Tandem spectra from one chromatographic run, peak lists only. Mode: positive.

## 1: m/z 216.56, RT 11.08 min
m/e	height
98.59	591
127.82	472
141.00	276
143.03	1328
156.66	538
159.72	411
160.36	1615
162.68	737
180.53	629
198.76	10000
216.84	1307

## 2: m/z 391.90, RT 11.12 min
m/e	height
148.91	10000
149.96	416
166.64	5137
259.73	523
260.43	1786
277.39	239
278.01	368
278.68	7930
279.64	400

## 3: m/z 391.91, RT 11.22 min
m/e	height
112.67	453
148.92	10000
149.93	296
166.69	4482
167.63	223
259.57	858
260.45	1489
277.75	293
278.65	8638
279.59	213

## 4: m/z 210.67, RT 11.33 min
m/e	height
104.99	500
107.71	255
120.88	746
122.99	518
124.47	309
132.71	325
146.97	461
148.86	10000
164.53	1613
166.90	2673
177.18	1383
181.71	569
182.82	6689
183.71	651
192.70	2175
193.47	712
194.25	453
210.58	2140

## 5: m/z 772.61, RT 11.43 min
m/e	height
244.07	825
366.23	1483
444.60	679
476.24	1046
489.47	5820
490.90	557
543.94	759
546.06	10000
546.80	731
547.92	2878
581.41	434
595.97	707
613.67	1799
614.31	748
627.08	2871
689.89	524
699.83	670
701.80	1193
723.57	465
728.32	1016
772.28	2202

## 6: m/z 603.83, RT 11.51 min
m/e	height
257.12	477
292.87	329
325.57	1436
355.63	594
360.19	391
382.13	247
389.84	292
392.20	804
411.79	830
413.92	2260
418.42	486
461.14	1146
469.07	820
470.73	456
474.75	660
488.93	10000
491.17	384
496.02	295
533.04	2054

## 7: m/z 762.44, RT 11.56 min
m/e	height
291.84	909
371.23	265
372.72	962
486.06	359
491.96	1324
519.68	386
526.14	1059
527.17	439
571.00	698
586.21	281
626.45	599
638.77	419
657.13	1333
663.09	567
670.93	319
681.22	359
699.18	10000
710.18	357
729.50	386
745.14	426
752.53	880
762.19	297

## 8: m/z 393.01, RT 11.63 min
m/e	height
112.70	319
148.89	10000
149.97	4797
163.06	207
165.54	211
166.62	4106
167.68	1686
168.66	349
180.98	290
258.19	717
260.74	2223
261.50	1731
262.28	679
278.65	2751
279.66	7124
280.71	1092
339.18	371
352.87	205
360.89	344
363.33	333
383.90	475

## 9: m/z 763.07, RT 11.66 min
m/e	height
372.53	515
491.74	1108
519.87	603
617.01	247
671.97	272
681.16	271
695.10	211
698.53	517
699.19	10000
704.36	271
745.05	704
753.59	301
763.14	2301

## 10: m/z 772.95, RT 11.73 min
m/e	height
237.71	699
273.57	1586
291.73	992
313.83	955
365.61	673
370.07	1127
441.02	1256
489.50	908
535.11	2988
546.15	8286
554.88	514
590.75	1027
613.96	980
627.15	10000
668.13	1857
669.87	591
699.02	3345
703.03	1569
727.16	941
742.24	770
744.18	553
746.35	490

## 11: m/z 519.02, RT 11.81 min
m/e	height
190.91	1793
214.93	1439
224.72	1549
228.55	2064
298.36	9775
302.59	844
320.43	7700
339.83	797
369.04	4312
403.04	883
419.22	4060
424.67	3975
448.15	1245
463.08	7754
486.80	2410
488.89	1589
490.92	1020
499.90	3020
502.87	3213
508.68	10000

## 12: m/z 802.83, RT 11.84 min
m/e	height
242.06	4014
314.12	2561
394.75	2927
432.12	1859
572.95	818
573.97	5679
583.16	1324
634.16	1537
641.98	7437
655.66	2944
666.75	1428
685.07	1118
695.76	4016
719.90	5225
755.98	2996
757.75	4775
761.07	2340
767.01	1719
781.09	1031
784.14	6240
784.83	2321
793.52	10000

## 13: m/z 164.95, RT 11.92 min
m/e	height
88.62	1180
108.73	720
119.53	1798
121.95	995
123.01	320
132.63	10000
135.82	963
136.85	751
146.58	901
149.92	5312
150.59	8208
165.04	4097

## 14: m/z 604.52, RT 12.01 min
m/e	height
244.78	568
260.86	801
284.73	285
331.33	242
343.59	266
359.93	1827
389.99	333
397.39	221
425.98	724
438.95	448
440.95	555
450.65	600
460.77	1227
470.96	767
488.95	10000
490.44	929
507.22	304
581.77	383
584.34	330

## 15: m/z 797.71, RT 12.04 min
m/e	height
333.93	748
341.19	829
438.28	799
555.11	1913
615.52	284
649.73	1805
655.65	2839
665.18	3201
683.49	609
690.49	2820
712.89	573
739.48	643
765.09	10000
770.52	4395
779.01	8062
780.15	1481
788.38	2358

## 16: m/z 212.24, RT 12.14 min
m/e	height
116.55	1312
136.83	485
148.97	2129
149.78	6768
165.57	750
166.70	951
168.02	2664
176.20	1801
177.03	2220
179.63	6255
184.00	2196
194.71	10000
202.58	2812
212.18	805

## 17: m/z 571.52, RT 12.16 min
m/e	height
307.56	2450
355.73	4966
363.77	2296
370.68	7627
374.93	3137
390.86	2104
419.90	2981
426.12	2600
449.81	4924
459.10	5459
474.84	4663
478.56	3218
497.88	2090
499.90	2146
526.35	7153
528.14	2761
538.19	7910
539.41	9312
541.37	10000
543.00	5229
560.98	2871
563.09	2710

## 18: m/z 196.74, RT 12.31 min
m/e	height
88.26	302
106.52	406
112.77	2126
122.82	1072
133.33	245
136.95	1713
140.64	1068
163.57	9458
167.96	1735
168.90	3613
176.22	645
178.73	10000
181.10	2136
196.81	1429

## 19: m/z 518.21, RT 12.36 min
m/e	height
180.73	2277
254.92	2871
294.81	2539
297.76	4187
352.82	975
367.93	2803
384.09	8945
385.98	4871
397.00	2722
422.04	1262
425.32	3569
432.55	4531
443.43	10000
471.97	3452
475.51	2405
487.56	4302
490.51	5312
491.78	1871
506.23	2207
507.55	7710
509.00	1420
511.45	1622

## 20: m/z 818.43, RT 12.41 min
m/e	height
348.86	1244
451.01	3171
562.05	4126
578.94	1390
663.43	1886
673.22	4277
686.90	3359
702.91	1703
713.17	1753
722.08	10000
755.03	2688
756.20	208
780.95	5112
798.17	1527
799.08	2410
800.26	8081
818.16	8291

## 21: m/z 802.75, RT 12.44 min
m/e	height
432.01	1882
534.06	1515
538.60	2135
553.99	2498
652.06	1138
652.79	878
687.35	1064
731.21	901
743.92	10000
756.99	1864
758.18	480
770.07	522
781.80	1113
785.62	1600

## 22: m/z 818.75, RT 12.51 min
m/e	height
261.87	3340
312.80	2240
313.77	1769
427.82	629
494.72	1227
544.05	1175
554.18	1642
564.98	1707
573.34	2259
584.10	1153
630.83	1340
657.10	2720
675.93	3337
698.98	1067
704.25	3242
724.57	10000
728.61	2195
729.54	2831
735.28	1521
736.80	2458
764.35	1428
809.05	3115

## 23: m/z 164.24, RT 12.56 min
m/e	height
88.62	2262
90.06	2022
91.86	1902
102.76	1692
106.77	910
117.51	1319
119.15	799
123.01	2793
131.21	3953
131.84	1969
132.70	10000
133.56	3404
135.89	676
136.79	2999
143.22	1471
146.59	3582
147.58	3514
149.61	9610
150.56	2262

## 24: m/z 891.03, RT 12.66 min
m/e	height
396.23	5010
492.07	1698
532.68	2927
633.72	1035
652.04	431
653.01	1696
693.30	2308
754.13	1760
764.17	1522
772.12	10000
776.14	1740
789.92	2010
797.11	914
872.21	637
891.38	793

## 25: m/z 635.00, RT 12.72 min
m/e	height
271.90	206
296.12	352
313.94	2866
390.72	350
409.04	246
418.69	323
426.79	2285
445.16	298
487.73	502
515.37	558
599.19	288
611.53	375
617.05	10000

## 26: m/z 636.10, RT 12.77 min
m/e	height
295.78	698
313.90	1998
314.97	978
410.33	257
419.97	285
426.81	1389
427.84	794
488.92	729
515.71	297
520.75	947
533.69	255
599.88	277
616.99	4553
618.10	10000

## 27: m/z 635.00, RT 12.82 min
m/e	height
295.96	308
313.96	4429
390.85	258
408.73	213
418.94	297
426.95	2532
487.86	627
533.90	217
588.98	267
598.76	441
617.05	10000
635.11	538

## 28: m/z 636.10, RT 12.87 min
m/e	height
216.74	332
313.94	4548
314.77	1455
409.88	552
418.92	456
420.13	320
426.77	1675
427.89	1392
487.88	1376
488.67	1107
490.13	266
515.63	873
522.12	327
539.18	323
565.30	250
583.44	641
595.25	252
596.56	347
599.29	772
617.09	4050
618.13	10000
636.02	695

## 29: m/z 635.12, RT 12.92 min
m/e	height
295.93	477
313.91	3716
418.82	705
426.91	2480
487.92	776
599.01	504
617.05	10000
635.21	619

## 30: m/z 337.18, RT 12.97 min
m/e	height
259.12	641
263.41	853
265.98	752
270.53	356
271.51	714
286.60	1062
292.06	572
294.68	1158
295.68	479
300.95	499
301.78	1068
306.10	7974
313.35	341
314.33	1156
315.10	10000
321.35	1918
322.99	715
327.77	1243
328.45	490
329.77	477
330.69	659
337.29	352

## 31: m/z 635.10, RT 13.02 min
m/e	height
216.95	214
295.83	634
313.93	4080
408.96	351
418.77	341
426.96	3606
487.90	1191
515.87	227
573.10	317
588.84	476
598.91	621
617.04	10000
635.22	610

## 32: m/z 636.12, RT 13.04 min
m/e	height
296.05	454
296.93	217
313.92	2091
314.92	784
360.87	253
409.99	304
419.33	662
419.98	341
426.91	1215
428.01	1027
488.82	1156
506.11	298
516.83	212
545.62	221
573.35	238
599.97	492
617.08	2388
618.08	10000
625.94	392
636.21	894

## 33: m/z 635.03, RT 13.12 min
m/e	height
217.03	213
295.96	273
313.91	3564
390.84	290
418.76	392
427.02	3665
487.87	1328
573.19	513
599.02	551
614.91	239
617.09	10000
625.37	207
635.27	867

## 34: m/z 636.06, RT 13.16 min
m/e	height
186.71	301
267.94	214
296.96	306
313.98	4580
315.04	1164
403.80	255
410.00	310
419.45	286
426.85	3115
427.97	1974
489.13	232
491.94	214
577.63	632
582.65	283
592.15	247
598.23	232
599.25	881
601.92	682
617.09	9795
618.16	10000
629.19	445
636.35	1073

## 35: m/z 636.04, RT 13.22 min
m/e	height
216.82	385
313.98	2866
391.99	269
409.73	258
419.17	369
426.98	3528
428.01	587
460.83	583
487.61	484
488.38	859
489.15	468
523.93	323
537.87	992
571.86	284
573.26	436
598.89	235
600.12	324
600.79	516
616.40	1602
617.09	10000
618.13	5029
635.69	756

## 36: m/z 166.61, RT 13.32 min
m/e	height
74.63	680
104.68	1611
120.00	5317
130.68	1512
133.71	416
134.69	3496
138.84	1196
148.63	9282
151.35	695
152.38	10000
154.62	565
166.75	2942

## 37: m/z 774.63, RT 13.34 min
m/e	height
229.69	3561
232.97	3903
263.42	2696
300.08	2954
543.71	3859
614.30	4250
615.89	10000
628.91	5961
630.08	4991
660.14	4233
673.23	3601
687.29	5276
698.29	2653
712.18	7678
713.09	8986
715.93	6530
726.12	8981
728.29	4533
729.90	4010
744.42	6210
745.55	4991
756.99	9422

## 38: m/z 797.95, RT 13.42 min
m/e	height
387.98	1825
423.29	1721
570.10	1906
573.95	1685
603.18	1141
682.88	3672
705.19	2812
719.71	3428
724.29	2351
745.22	1066
748.28	3308
750.06	2207
752.88	1447
754.40	4028
759.34	1658
765.04	1133
768.11	4072
775.65	1603
779.34	2957
780.11	1606
780.83	1819
798.19	10000

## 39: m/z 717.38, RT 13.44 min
m/e	height
397.29	2017
438.42	2076
543.90	991
587.25	1615
625.74	1956
632.04	1665
635.86	1823
650.79	488
661.72	1266
668.10	2988
669.25	896
681.27	2229
683.33	1155
704.46	3208
708.56	4336
717.16	10000

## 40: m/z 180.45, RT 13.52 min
m/e	height
68.42	496
84.77	811
95.95	368
119.62	725
120.25	640
121.72	1163
122.82	2195
124.90	1462
133.78	634
147.60	3679
148.65	3225
151.75	1508
152.86	3574
154.46	1139
161.95	760
162.75	10000
164.62	881
166.25	1544
180.65	2549

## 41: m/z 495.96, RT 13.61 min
m/e	height
265.70	517
327.79	460
350.84	10000
378.78	7998
383.98	416
422.00	225
449.78	1329
458.31	277
463.95	558
477.93	3154

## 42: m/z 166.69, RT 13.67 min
m/e	height
67.80	1041
73.61	453
74.41	427
104.90	870
108.72	337
110.67	303
119.83	3455
120.61	393
122.97	313
132.02	915
133.39	479
134.65	3220
137.51	367
138.82	2084
147.87	1256
148.69	7222
151.82	3408
152.52	10000
166.57	1775

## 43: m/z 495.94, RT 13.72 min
m/e	height
183.25	290
299.80	268
328.00	268
350.86	10000
378.81	5146
428.62	228
439.41	339
446.58	297
449.92	1897
466.20	208
471.70	443
477.81	1990

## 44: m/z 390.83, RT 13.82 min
m/e	height
112.45	293
148.94	10000
162.90	261
166.67	5254
180.52	251
259.76	476
260.49	1255
277.74	324
278.70	7139

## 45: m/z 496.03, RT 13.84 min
m/e	height
182.83	404
265.76	587
302.59	345
305.18	215
350.88	10000
378.79	8296
446.61	387
449.91	1360
459.02	270
477.86	2808
487.95	414
496.33	277

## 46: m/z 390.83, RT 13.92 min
m/e	height
112.47	407
148.88	10000
162.85	452
166.66	4268
260.28	1282
278.65	7476

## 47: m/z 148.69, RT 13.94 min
m/e	height
72.71	618
78.94	216
84.58	271
101.72	552
104.97	1232
112.32	606
115.93	425
116.56	10000
124.60	208
129.82	1591
130.85	685
134.45	6050
138.43	754
148.70	2676

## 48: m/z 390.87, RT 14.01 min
m/e	height
112.65	260
148.92	10000
163.05	248
166.10	783
166.72	4736
259.86	818
260.55	1172
277.74	223
278.63	7290

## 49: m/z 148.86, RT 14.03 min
m/e	height
101.96	1328
103.84	464
104.86	245
110.62	1076
115.13	539
116.61	10000
120.82	376
129.94	1399
130.88	822
133.26	275
134.55	6323
148.81	4216

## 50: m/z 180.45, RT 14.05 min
m/e	height
104.74	1549
111.12	329
116.49	789
119.70	638
120.39	422
121.08	1082
122.60	3220
134.14	1674
134.79	389
136.70	428
148.47	757
152.77	3672
159.28	522
161.79	447
162.74	10000
164.81	557
168.18	826

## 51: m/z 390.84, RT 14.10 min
m/e	height
112.62	325
148.30	251
148.92	10000
162.88	354
166.65	4514
260.44	1904
278.61	9014

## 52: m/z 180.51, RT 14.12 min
m/e	height
54.72	601
83.70	1168
95.80	815
104.74	1274
107.00	702
110.77	501
122.68	2251
124.94	372
134.98	397
148.71	779
162.67	10000
165.41	674
180.91	2040

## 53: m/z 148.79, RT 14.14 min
m/e	height
70.53	294
86.84	593
101.91	464
104.79	258
116.42	10000
130.55	713
134.46	6992
138.15	504
148.96	1826

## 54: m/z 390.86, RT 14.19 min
m/e	height
112.53	346
148.91	10000
162.85	469
166.68	4224
259.39	244
260.43	1749
278.65	6143

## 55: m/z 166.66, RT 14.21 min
m/e	height
74.80	605
96.66	481
104.92	390
106.89	1122
119.91	6655
120.93	895
122.79	1715
123.83	693
130.78	614
133.28	2402
134.72	4746
138.83	1512
148.15	2561
148.83	3801
149.68	701
150.81	1423
151.62	1095
152.51	10000
166.83	767

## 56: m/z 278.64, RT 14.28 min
m/e	height
148.86	4885
166.75	1283
168.64	674
194.97	1646
200.83	664
204.05	2886
204.68	10000
218.47	1936
232.54	551
233.68	664
236.85	791
242.07	245
245.89	529
250.64	1710

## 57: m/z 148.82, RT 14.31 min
m/e	height
74.65	456
84.68	265
101.31	342
102.66	347
115.74	222
116.60	10000
120.87	555
129.93	880
131.96	292
133.08	604
134.53	4817
138.35	1328
148.93	2749

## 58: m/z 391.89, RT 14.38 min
m/e	height
112.70	229
148.90	10000
166.67	4490
260.41	2062
277.51	200
278.67	6934

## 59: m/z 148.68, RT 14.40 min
m/e	height
99.66	562
101.56	215
102.34	357
104.85	326
115.20	258
116.56	10000
120.58	917
122.71	710
129.76	701
130.45	778
134.42	5835
138.26	253
149.01	1560

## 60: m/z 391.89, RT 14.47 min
m/e	height
112.44	280
148.16	433
148.94	9912
166.69	5542
259.99	1122
260.63	1689
278.63	10000
279.60	205

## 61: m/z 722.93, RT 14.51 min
m/e	height
352.77	2323
360.12	3050
376.12	2914
427.95	10000
460.90	7708
509.99	2030
532.97	5104
534.11	3397
568.18	3899
571.23	5082
578.92	3800
591.98	7142
606.96	6834
607.99	2468
623.83	5697
633.76	6490
657.20	2473
662.75	2405
690.95	2471
694.33	2289
705.14	3580
706.13	4488

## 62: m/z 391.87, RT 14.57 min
m/e	height
112.52	585
148.88	10000
149.90	295
162.93	223
166.71	4683
259.81	812
260.50	1721
278.63	8506

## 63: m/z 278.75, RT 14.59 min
m/e	height
107.43	1871
148.74	9702
166.41	6064
202.14	583
203.34	1418
204.49	10000
214.60	457
249.95	3030
250.69	989
259.92	2527
261.01	295

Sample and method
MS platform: LCQ Advantage
Preparation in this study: Culture extracts fractionated into seven fractions (A-G), each run in triplicate; LC-MS/MS on an LCQ Advantage ion trap.
Run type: medium control
Treatment: taurolithocholic acid (TLCA)
Dataset: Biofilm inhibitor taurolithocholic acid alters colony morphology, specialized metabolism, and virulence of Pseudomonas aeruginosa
